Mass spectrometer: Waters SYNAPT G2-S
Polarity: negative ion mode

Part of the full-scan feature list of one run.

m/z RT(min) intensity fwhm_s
249.999 12.19 2.6e2 5
148.052 12.19 2.0e2 13
307.267 12.19 1.8e2 8
400.828 12.19 1.6e2 9
275.886 12.19 1.6e2 12
383.190 12.19 1.5e2 10
199.098 12.19 1.4e2 15
124.051 12.19 1.3e2 19
352.227 12.19 1.0e2 10
351.220 12.21 7.4e2 4
208.073 12.21 6.7e2 9
315.181 12.21 6.6e2 4
134.008 12.21 6.4e2 6
192.912 12.21 5.8e2 11
295.158 12.21 5.8e2 6
154.947 12.21 5.6e2 11
242.176 12.21 5.3e2 4
125.097 12.21 5.1e2 6
910.681 12.21 4.9e2 5
297.243 12.21 4.3e2 5
255.196 12.21 4.1e2 8
208.013 12.21 3.9e2 14
353.199 12.21 3.6e2 6
987.780 12.21 3.6e2 4
181.002 12.21 3.5e2 19
759.608 12.21 3.4e2 7
165.041 12.21 3.4e2 15
215.129 12.21 3.3e2 7
338.208 12.21 3.3e2 5
411.345 12.21 3.2e2 20
233.155 12.21 2.9e2 9
280.168 12.21 2.8e2 16
340.204 12.21 2.8e2 5
227.201 12.21 2.4e2 4
144.045 12.21 2.2e2 18
681.528 12.21 2.1e2 6
191.919 12.21 1.8e2 17
439.270 12.21 1.7e2 7
493.336 12.21 1.6e2 9
473.277 12.21 1.6e2 6
